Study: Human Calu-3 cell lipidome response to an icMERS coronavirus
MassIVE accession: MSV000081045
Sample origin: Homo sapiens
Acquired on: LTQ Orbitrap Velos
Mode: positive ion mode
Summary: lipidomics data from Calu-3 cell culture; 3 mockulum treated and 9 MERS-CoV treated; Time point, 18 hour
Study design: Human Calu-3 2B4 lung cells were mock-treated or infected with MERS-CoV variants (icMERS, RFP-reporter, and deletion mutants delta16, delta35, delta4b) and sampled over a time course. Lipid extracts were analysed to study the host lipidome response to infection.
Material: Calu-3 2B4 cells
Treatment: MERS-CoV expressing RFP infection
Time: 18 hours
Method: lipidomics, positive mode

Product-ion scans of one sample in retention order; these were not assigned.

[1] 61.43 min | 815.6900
# Main peaks, >15%
184.0098	184.9967	797.8062
# Other peaks, <15%
186.0309

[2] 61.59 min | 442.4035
# Main peaks, >15%
338.4207
# Other peaks, <15%
424.3816	425.3222	310.3784	283.2940

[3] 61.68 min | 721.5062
# Main peaks, >15%
184.0480	703.8044
# Other peaks, <15%
580.6897	661.5841	185.1309	269.2631	353.4198	702.7684	339.3619	283.2664

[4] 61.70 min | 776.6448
# Main peaks, >15%
183.9549	652.6583	184.9550
# Other peaks, <15%
185.9760	635.7396

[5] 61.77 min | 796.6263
# Main peaks, >15%
737.5460	264.2688	184.0736	591.5712	616.6030	738.5492	146.9819	796.6180	613.5540	252.2689

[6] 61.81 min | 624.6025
# Main peaks, >15%
221.0843	225.0429	149.0448	239.0950	281.0510	295.1031	207.0322	299.0617
# Other peaks, <15%
147.0656	369.1215

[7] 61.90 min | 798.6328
# Main peaks, >15%
738.6667	739.6393
# Other peaks, <15%
184.0283	737.7095	617.7463	754.7125	618.7638	635.7324

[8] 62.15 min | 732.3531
# Main peaks, >15%
183.9848	591.6382	392.3104	393.2601	394.3629	676.1349
# Other peaks, <15%
714.6591	339.4025	340.3648	713.5659

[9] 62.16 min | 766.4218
# Main peaks, >15%
723.5853	707.5355
# Other peaks, <15%
183.9706	668.5983	625.5313	749.6242	643.7249	748.7405	603.6025	406.3848

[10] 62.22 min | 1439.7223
# Main peaks, >15%
1421.3860	837.6852	1164.9470	903.0922	835.7424	949.9052	1063.9940	786.8123	755.5872	1228.3043

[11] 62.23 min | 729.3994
# Main peaks, >15%
712.5491	711.8217	351.4351	390.4338	710.8530	392.4380	342.0855	391.2851	355.3491	669.5667

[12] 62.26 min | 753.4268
# Main peaks, >15%
710.5862	709.5778	628.6599	629.6547	392.2407	393.3133	735.7258	612.6450	414.3991	361.3055

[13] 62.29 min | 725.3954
# Main peaks, >15%
351.3527	708.3544	333.3254	340.0197
# Other peaks, <15%
707.3403	350.3891	237.2726

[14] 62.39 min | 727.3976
# Main peaks, >15%
710.3990	351.4117	352.3600	709.1436	333.3768	340.0317	342.0710
# Other peaks, <15%
335.4047	668.6744	454.5433

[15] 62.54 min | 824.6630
# Main peaks, >15%
683.6181	183.9523
# Other peaks, <15%
765.6074	764.5456

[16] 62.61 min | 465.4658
# Main peaks, >15%
411.4425	391.4032
# Other peaks, <15%
373.3875	393.4188	375.4071

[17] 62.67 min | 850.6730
# Main peaks, >15%
850.6732	184.0734
# Other peaks, <15%
124.9998	185.0769

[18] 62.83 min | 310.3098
# Main peaks, >15%
310.3093	309.3267
# Other peaks, <15%
310.3365	310.2494	310.3836	310.2329	309.2358	310.2172	309.2687	310.1846

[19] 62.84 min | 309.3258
# Main peaks, >15%
309.3263
# Other peaks, <15%
309.2359	309.2688	309.2530	309.2202

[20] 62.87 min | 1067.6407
# Main peaks, >15%
955.5182	899.4567	843.3929	1011.5811
# Other peaks, <15%
787.3327	956.5178	900.4639	844.3992	427.8916

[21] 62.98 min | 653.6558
# Main peaks, >15%
635.6959	595.6270	636.6506	597.4990
# Other peaks, <15%
594.6803	561.5355	385.4028	341.2876	617.7521	618.7416

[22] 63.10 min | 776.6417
# Main peaks, >15%
184.0732	776.6382	185.0768
# Other peaks, <15%
652.5992	186.0777	167.9796	124.9994	733.5104

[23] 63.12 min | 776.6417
# Main peaks, >15%
183.9955	184.9912
# Other peaks, <15%
652.6961	186.0018	392.3325	591.6707	758.7821	635.6847

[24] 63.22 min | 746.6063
# Main peaks, >15%
183.9890	605.6354
# Other peaks, <15%
728.8023

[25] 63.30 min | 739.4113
# Main peaks, >15%
365.3122	722.3965	347.3482	339.9882
# Other peaks, <15%
721.7596	592.7185	640.7240	618.5432	614.6354	720.6729

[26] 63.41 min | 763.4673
# Main peaks, >15%
407.4627	389.4653	746.5074	322.0183	184.0412
# Other peaks, <15%
745.8895	508.1959	507.1781	506.1926	744.9219

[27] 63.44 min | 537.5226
# Main peaks, >15%
281.2223	351.3618	379.4020	520.3281	263.2130	225.1422	297.2252	155.0562
# Other peaks, <15%
141.0440	447.5223

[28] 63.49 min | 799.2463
# Main peaks, >15%
739.6440	184.0052	740.6112
# Other peaks, <15%
738.6790	781.8464	780.7999	658.7899	184.9307	657.7643	755.5184

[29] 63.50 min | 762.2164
# Main peaks, >15%
184.0731
# Other peaks, <15%
185.0768	283.0481	149.0447	281.0506	301.0590	343.0156	299.0616	282.0511	361.0250

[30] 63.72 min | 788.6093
# Main peaks, >15%
183.9987
# Other peaks, <15%
647.7363	603.6786	770.8378	184.9028	769.8391

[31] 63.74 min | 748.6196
# Main peaks, >15%
183.9844
# Other peaks, <15%
364.2976	730.6774	607.7128	184.9575

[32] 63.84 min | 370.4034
# Main peaks, >15%
370.4002	282.3245	283.2971	300.3387
# Other peaks, <15%
284.3038

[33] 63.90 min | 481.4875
# Main peaks, >15%
427.4977
# Other peaks, <15%
408.4872	163.1462	111.1060	266.2735	195.1545	125.0803	280.2981	149.0849	251.2653

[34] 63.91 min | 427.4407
# Main peaks, >15%
315.3498	329.3778	407.4920	357.4188	258.2569	272.3091	343.4085	314.3445	287.3140	273.2865

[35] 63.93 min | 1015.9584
# Main peaks, >15%
956.1188	997.9874	520.6619	496.7435	519.6118	942.0409	853.8469	957.9574	930.6146	708.8102

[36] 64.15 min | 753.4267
# Main peaks, >15%
379.3917	361.4242	736.4883	340.0171
# Other peaks, <15%
735.8014

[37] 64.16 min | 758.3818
# Main peaks, >15%
184.0732	339.2892	367.3205	758.3836	395.3515
# Other peaks, <15%
420.3241	392.2918	364.2604	95.0852	322.3467

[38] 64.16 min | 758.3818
# Main peaks, >15%
758.3801	420.3281	392.2869
# Other peaks, <15%
364.2238	740.6471	339.3262	367.3937	395.3663	184.0102	503.1977

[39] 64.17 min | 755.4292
# Main peaks, >15%
379.4084	738.4559	380.4131	363.4189	737.6639	342.0627	340.0875	341.0565
# Other peaks, <15%
736.4536	378.7892

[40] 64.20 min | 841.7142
# Main peaks, >15%
184.0196	823.8694
# Other peaks, <15%
759.5049	782.8165	781.8063	656.7326

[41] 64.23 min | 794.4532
# Main peaks, >15%
184.0732
# Other peaks, <15%
146.9817	735.5300	164.0081	751.5610	589.5562	611.5422	120.9658	307.2985	124.9997

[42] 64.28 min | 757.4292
# Main peaks, >15%
381.4677	740.4766	739.5458	342.0135	697.6868	379.7904
# Other peaks, <15%
419.3415	382.4025	344.1040	672.6495

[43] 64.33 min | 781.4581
# Main peaks, >15%
737.7134	738.6440	656.7174	640.6907	683.7122	721.5367	763.8852	639.7333	722.6611	657.8222

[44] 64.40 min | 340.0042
# Main peaks, >15%
322.3723	276.0767	285.2931	323.3213	247.2462	248.2590	280.2629	149.0816	109.1339
# Other peaks, <15%
325.2044

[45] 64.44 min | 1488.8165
# Main peaks, >15%
1060.0975	1229.3440	819.5283	1035.0270	1470.7506	1368.2922	1438.3373	1400.4376	770.7026	818.8274

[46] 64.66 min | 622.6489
# Main peaks, >15%
604.7774	605.7681
# Other peaks, <15%
603.9196	538.6992	309.3499	566.3354	310.3554	366.4330	352.4169

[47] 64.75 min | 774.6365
# Main peaks, >15%
184.0092	633.6632
# Other peaks, <15%
756.7975	184.8593	731.7361	755.7468

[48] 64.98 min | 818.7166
# Main peaks, >15%
183.9942	184.9689
# Other peaks, <15%
800.8155	633.6660	759.6266

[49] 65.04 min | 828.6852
# Main peaks, >15%
183.9814	687.6890
# Other peaks, <15%
810.7382	769.7363	564.5298	811.7069

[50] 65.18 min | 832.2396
# Main peaks, >15%
355.0702	221.0844	281.0513	299.0619	149.0449	341.0179	415.0370	359.0288	184.0733	285.0098

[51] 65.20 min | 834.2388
# Main peaks, >15%
355.0700	221.0842	357.0673	281.0511	149.0447	356.0703	299.0619	285.0096	341.0176	184.0735

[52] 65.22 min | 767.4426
# Main peaks, >15%
393.4344	375.4211	750.4987	707.6746	340.0967	749.7648
# Other peaks, <15%
642.8060	620.7485	708.5953	748.7347

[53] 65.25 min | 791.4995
# Main peaks, >15%
435.4310	417.4292	606.6145	321.9400
# Other peaks, <15%
774.5096	773.8678	183.9709	667.6789	605.6353	645.6021

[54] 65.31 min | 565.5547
# Main peaks, >15%
309.2513	547.5975	407.4629	297.2609	253.2074	379.4041	281.2360	291.2543	169.0389	548.5651

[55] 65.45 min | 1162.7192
# Main peaks, >15%
1146.2959	652.8771	895.8902	1155.1342	605.7018	567.1054	593.8965	1130.0465	511.7745	588.4526

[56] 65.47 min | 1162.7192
# Main peaks, >15%
1144.4901	1104.4257	533.1125	1145.4004	1146.1610	862.0997	652.7866	510.7201	893.7062	1153.7058

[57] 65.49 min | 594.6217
# Main peaks, >15%
295.2660	267.2263	323.3397	239.2005	576.6838	328.3648	577.5775
# Other peaks, <15%
300.3137	356.3876	272.2690

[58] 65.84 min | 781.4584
# Main peaks, >15%
407.4308	389.4173	764.3199	339.9987
# Other peaks, <15%
656.7310	657.6856	762.5871

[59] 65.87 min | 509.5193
# Main peaks, >15%
455.4918	453.7585
# Other peaks, <15%
163.1905	149.1385	294.3396	139.1332	209.2044	181.2016	308.3676	191.1726

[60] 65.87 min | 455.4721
# Main peaks, >15%
103.0751	97.1007	95.0854	149.1326	135.1171	125.0959	98.1046	108.0895	131.1084	96.0884
